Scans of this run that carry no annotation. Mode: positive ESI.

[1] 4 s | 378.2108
strong (>30%): 97.064 99.043 113.059 115.075 121.151 123.079 141.090 142.099 213.885 233.058 360.253

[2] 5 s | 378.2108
strong (>30%): 96.999 360.317 361.188
medium (5-30%): 99.032 101.079 111.086 113.084 115.079 123.073 138.993 140.952 141.988 155.123 157.026 159.021 179.009 250.143 283.226 288.798 290.034 314.678 315.342 318.288 320.198 333.743 343.345 346.122 350.659 359.214
weak (<5%): 127.046 183.119 211.003 231.193 255.825 275.233 317.289

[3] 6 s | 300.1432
strong (>30%): 282.090 283.261
medium (5-30%): 254.278
weak (<5%): 85.036 102.075 122.931 137.070 141.120 155.115 171.086 172.217 181.189 190.144 196.127 212.236 215.041 223.226 225.114 226.191 236.190 237.238 241.141 242.201 247.127 248.784 250.083 255.137 256.104 258.184 268.268 272.242

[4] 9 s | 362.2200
strong (>30%): 345.128
medium (5-30%): 97.007 98.971 101.037 111.145 113.038 114.986 123.032 156.966 232.283 277.139 285.265 299.130 302.243 317.255 326.289 327.171 344.262
weak (<5%): 95.120 109.032 125.132 137.070 174.096 179.042 201.049 203.066 215.041 241.155 255.026 269.218 271.148 275.313 311.197 318.131 319.095 343.294

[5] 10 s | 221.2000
strong (>30%): 203.060
medium (5-30%): 124.995 149.141 161.080 163.076 165.126 175.081 177.190 179.138 193.078
weak (<5%): 109.051 113.080 123.098 127.096 133.044 134.954 137.159 147.079 151.132 159.115 164.048 189.153 204.081 212.886

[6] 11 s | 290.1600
strong (>30%): 273.056
medium (5-30%): 169.063 227.038 272.287
weak (<5%): 184.993 226.289 237.055 245.147 255.091

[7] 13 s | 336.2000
strong (>30%): 301.185 318.220 319.104
medium (5-30%): 97.046 101.115 111.061 113.062 115.067 123.058 130.966 141.045 149.968 157.092 164.095 169.139 172.936 183.176 190.100 195.993 200.988 203.225 206.083 215.140 243.308 244.955 251.198 269.209 273.173 276.196 277.046 278.226 285.231 291.201 294.360 303.911 319.929

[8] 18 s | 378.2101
strong (>30%): 360.112 361.105
medium (5-30%): 93.097 96.975 99.010 101.054 107.018 109.010 111.055 113.031 115.045 122.927 124.070 139.023 141.116 155.063 157.099 169.111 171.090 208.174 209.209 213.082 248.145 262.221 271.967 273.155 274.298 275.288 276.211 278.324 290.259 315.130 318.209 336.192 343.247 369.703

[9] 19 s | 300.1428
strong (>30%): 283.182
medium (5-30%): 254.258 255.242 264.114 282.159
weak (<5%): 97.034 105.066 109.065 123.033 130.029 130.888 134.172 155.144 168.147 169.179 179.202 183.173 194.184 205.236 207.222 209.168 212.196 219.215 222.230 224.144 236.187 238.169 240.241 241.273 248.148 256.298 265.132 266.217 272.212

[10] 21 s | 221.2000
strong (>30%): 175.077 203.157
medium (5-30%): 109.094 125.041 135.075 136.947 161.086 163.167 177.070 179.079 185.213 193.158 203.918
weak (<5%): 110.934 113.054 119.095 121.022 122.920 133.041 136.026 147.123 151.165 157.027 157.896 158.941 173.138

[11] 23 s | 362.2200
strong (>30%): 345.065
medium (5-30%): 96.982 98.989 113.057 157.041 232.274 285.169 298.989 302.229 326.701 327.378
weak (<5%): 101.063 109.089 110.999 115.114 123.071 127.105 137.039 139.122 141.101 167.186 169.070 181.132 195.095 199.106 209.097 215.021 249.257 257.244 275.173 277.057 301.203 303.098 305.154 317.268 319.129

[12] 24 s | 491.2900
strong (>30%): 431.216 473.183
medium (5-30%): 169.018 212.086 246.963 252.283 281.240 283.146 285.185 341.194 359.255 361.156 371.225 393.139 397.167 400.972 403.312 413.775 415.186 417.171 432.098 433.259 445.350 446.741 447.493 455.277 456.292 474.317
weak (<5%): 122.098 317.236 327.146 347.179 351.067 373.178 411.249 451.527

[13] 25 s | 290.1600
strong (>30%): 273.067
medium (5-30%): 168.997 185.115 227.019 255.130 272.116
weak (<5%): 245.217

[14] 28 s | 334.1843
strong (>30%): 97.010 101.018 108.987 148.960 171.008 316.222 317.236
medium (5-30%): 95.111 98.940 111.074 112.974 115.020 123.008 125.038 127.115 131.004 139.090 140.967 143.003 155.160 157.080 167.031 169.061 183.225 187.069 197.096 203.141 229.190 249.220 253.163 257.184 267.209 271.118 289.218 289.980 299.143

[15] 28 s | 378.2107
strong (>30%): 97.064 99.043 101.059 113.059 115.074 123.081 131.070 141.090 142.098 144.847 195.793 222.222 318.086 360.170 360.221 360.251 364.438
medium (5-30%): 201.109 346.232

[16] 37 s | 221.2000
strong (>30%): 203.180
medium (5-30%): 109.087 111.006 133.088 161.129 163.095 175.179 179.059 193.216
weak (<5%): 81.035 123.042 125.050 134.899 137.135 139.114 153.148 159.132 162.082 177.180 186.219

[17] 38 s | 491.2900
strong (>30%): 473.128 474.211
medium (5-30%): 123.044 170.095 252.274 301.182 351.080 361.183 371.147 373.283 386.666 389.370 393.057 401.069 403.228 417.294 429.042 431.219 432.168 433.220 445.256 447.183 448.119 455.306 456.246 459.287 463.111
weak (<5%): 213.061 261.098 269.082 345.083 377.237 406.204 409.293 449.087 461.332

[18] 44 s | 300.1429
strong (>30%): 282.114 283.140
medium (5-30%): 237.057 240.115 254.179 255.131 264.112 265.226
weak (<5%): 82.966 125.059 128.035 136.984 138.011 155.091 159.207 161.046 162.211 166.127 173.149 179.080 199.060 200.022 201.097 204.164 214.105 217.111 226.211 236.284 238.278 241.097 253.265 258.170 258.999 268.028 281.292 283.976

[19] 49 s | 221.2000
strong (>30%): 203.143
medium (5-30%): 125.068 133.171 146.999 161.204 163.209 165.202 175.099 179.089 193.190
weak (<5%): 97.015 104.099 109.110 121.035 123.032 135.061 138.965 150.028 151.078 157.144 159.184 172.888 175.954 180.104 188.171 189.232

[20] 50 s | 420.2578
strong (>30%): 403.356
medium (5-30%): 123.062 231.154 235.247 333.283 343.143 347.305 359.146 361.265 363.215 375.298 377.362 385.327 393.095 404.288
weak (<5%): 125.091 137.070 157.090 193.239 209.094 249.265 251.178 261.241 289.124 291.263 293.111 305.294 307.343 319.148 323.144 337.036 340.971 345.207 362.323 378.110 412.417

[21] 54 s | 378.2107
strong (>30%): 97.060 360.335 361.245
medium (5-30%): 95.064 99.000 101.102 109.143 111.055 113.033 115.046 123.002 125.073 137.115 141.099 155.135 157.102 161.209 170.922 175.196 177.059 201.085 241.166 248.091 262.140 265.057 293.117 297.306 304.229 315.283 318.231 334.250 342.210 343.269
weak (<5%): 159.123 263.993 276.730

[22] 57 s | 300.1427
strong (>30%): 282.139 283.119
medium (5-30%): 237.090 240.124 241.144 254.159 255.234 264.215
weak (<5%): 84.101 123.080 130.100 133.021 163.187 169.043 172.138 179.081 183.002 212.105 221.279 225.177 238.196 239.195 242.285 244.265 258.147 283.848

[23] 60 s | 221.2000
strong (>30%): 163.082 175.139 203.088
medium (5-30%): 111.119 113.147 121.036 123.101 125.050 133.063 161.105 179.074 204.047
weak (<5%): 95.088 107.002 122.122 135.146 136.887 141.011 157.189 177.214 185.148 189.000 191.996 193.050

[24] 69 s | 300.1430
strong (>30%): 282.221 283.117
medium (5-30%): 155.105 236.254 237.117 254.256 255.135 265.094
weak (<5%): 95.969 109.006 114.033 123.847 167.060 168.166 169.091 171.039 178.148 182.080 183.086 200.138 214.947 223.043 225.025 226.119 227.789 239.126 239.964 241.021 253.146 258.166 264.220 269.180 271.179 272.237 284.840 286.840

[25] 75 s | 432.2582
strong (>30%): 415.213 416.249
medium (5-30%): 127.009 211.129 229.075 237.174 269.091 271.128 275.202 285.133 289.170 303.227 319.173 320.994 322.921 335.127 345.278 359.162 370.215 373.085 375.039 387.264 389.144 391.250 397.322 398.148 424.841
weak (<5%): 122.985 157.099 218.146 273.108 307.261 313.223 323.990 385.152 388.371

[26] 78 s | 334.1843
strong (>30%): 97.093 101.064 108.936 114.966 149.039 169.066 171.016 316.185 317.116
medium (5-30%): 95.072 99.087 110.967 112.950 123.043 124.976 130.928 139.057 140.989 153.137 157.030 165.072 166.977 183.142 187.065 204.102 239.162 241.221 249.156 257.119 267.128 271.150 274.113 276.118 281.163 289.177 299.212

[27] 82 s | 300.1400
strong (>30%): 282.206 283.065
medium (5-30%): 254.216 255.181 263.994 272.235
weak (<5%): 95.001 97.115 113.947 123.038 139.014 156.044 163.208 167.968 183.964 188.999 196.010 199.028 200.154 221.120 223.118 224.284 225.142 226.025 230.122 237.176 240.049 240.983 243.143 248.814 253.111 256.895 258.079 264.756 266.184 267.976

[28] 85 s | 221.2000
strong (>30%): 175.166 203.136
medium (5-30%): 109.109 111.148 113.003 136.154 137.137 149.121 161.060 163.148 165.168 179.182 193.107
weak (<5%): 119.161 122.025 125.065 127.055 133.125 159.192 159.893 162.106 180.188 185.088 191.165 204.042

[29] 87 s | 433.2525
strong (>30%): 373.062 415.265 416.236
medium (5-30%): 127.123 137.072 141.140 209.149 211.202 229.111 267.096 271.219 275.205 278.251 289.180 293.231 321.029 323.028 345.292 359.260 371.186 375.225 388.209 389.307 397.298 398.290 405.316
weak (<5%): 99.081 149.005 183.016 233.055 247.250 277.254 301.225 313.248 319.296 402.254

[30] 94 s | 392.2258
strong (>30%): 157.128 280.314 334.091 357.338 374.285 375.280
medium (5-30%): 97.049 99.051 101.021 111.049 113.043 114.995 125.107 139.120 141.178 148.961 149.955 153.124 155.103 159.171 167.118 169.059 171.070 215.897 262.147 279.204 310.182 311.199 329.180 332.218 333.113 335.082 348.205 351.168 356.346 369.345

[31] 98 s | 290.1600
strong (>30%): 273.122
medium (5-30%): 169.017 227.063 255.007 271.940
weak (<5%): 167.155 185.191 237.260

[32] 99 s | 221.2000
strong (>30%): 203.106
medium (5-30%): 109.113 111.064 121.092 123.029 124.950 133.138 135.060 137.015 151.099 161.008 163.074 175.142 179.066 180.054 185.120 189.126 193.085
weak (<5%): 86.042 92.967 94.991 97.054 101.051 105.025 113.077 119.033 127.107 143.146 147.161 149.140 156.060 157.188 159.196 164.037 165.191 191.034

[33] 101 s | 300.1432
strong (>30%): 282.159 283.093
medium (5-30%): 255.284
weak (<5%): 95.030 99.059 111.043 123.019 136.961 138.984 146.975 156.032 168.095 168.977 173.087 182.218 193.186 195.122 200.066 204.953 207.079 211.130 212.204 218.972 225.146 227.970 236.064 237.049 240.218 253.194 254.149 256.258 257.187 264.132 265.111 268.116 281.287

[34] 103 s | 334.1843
strong (>30%): 97.033 101.058 112.978 115.040 148.947 167.032 168.996 171.011 316.116 317.114
medium (5-30%): 95.019 98.936 108.994 110.990 120.997 123.061 125.086 127.057 131.010 139.014 141.002 155.046 157.046 165.077 182.986 187.141 204.065 239.193 243.120 257.062 267.073 271.054 274.127 288.273 289.098 299.099

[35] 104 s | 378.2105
strong (>30%): 99.077 157.008 360.269 361.156
medium (5-30%): 85.001 97.090 101.091 109.086 111.097 113.047 115.011 123.077 127.105 137.044 141.002 142.076 195.035 213.172 217.229 248.289 255.090 275.223 289.126 293.163 297.054 315.241 318.310 329.245 332.294 333.269 337.129 341.143 343.323 350.268 359.089 378.206

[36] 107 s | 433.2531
strong (>30%): 415.264 416.254
medium (5-30%): 99.045 111.127 141.123 149.031 210.966 225.114 227.155 239.161 275.244 279.285 285.345 289.255 303.328 313.264 319.172 321.086 322.966 333.397 343.254 345.215 351.112 355.421 356.162 361.263 370.258 371.296 373.240 375.229 387.368 389.295 391.267 397.269 398.397 399.406

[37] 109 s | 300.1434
strong (>30%): 282.161 283.131
medium (5-30%): 241.186 264.125
weak (<5%): 112.134 112.951 138.175 138.996 146.070 155.032 169.180 171.096 172.991 178.970 194.209 195.163 205.061 214.839 217.134 221.119 224.101 226.219 237.148 239.054 240.147 242.132 243.250 252.145 254.297 255.248 256.223 257.231 259.018 271.213 272.294 284.055

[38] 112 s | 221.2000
strong (>30%): 163.154 203.116
medium (5-30%): 109.082 113.084 151.104 161.007 175.039 179.185 193.180 204.049
weak (<5%): 80.902 111.055 119.104 121.143 123.098 124.990 135.117 137.120 139.021 144.972 147.187 149.104 150.171 153.120 159.099 161.940 165.177 186.236 193.894

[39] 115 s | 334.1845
strong (>30%): 96.999 100.983 113.027 114.978 171.048 317.098
medium (5-30%): 95.065 98.970 109.023 111.089 123.065 127.065 131.011 140.991 148.964 155.131 157.069 165.106 167.044 169.108 183.092 187.050 199.018 204.109 241.121 257.135 267.137 271.232 274.173 275.134 289.049 299.150 316.211
weak (<5%): 139.095 205.209 290.090

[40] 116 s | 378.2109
strong (>30%): 95.085 97.064 99.044 101.059 113.059 115.075 123.080 141.090 246.158 360.292
medium (5-30%): 152.090 296.943 321.296 360.199

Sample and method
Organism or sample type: Homo sapiens
Acquired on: LTQ Velos ETD
Material: blood plasma
Method: LC-MS/MS lipidomics positive mode
Clinical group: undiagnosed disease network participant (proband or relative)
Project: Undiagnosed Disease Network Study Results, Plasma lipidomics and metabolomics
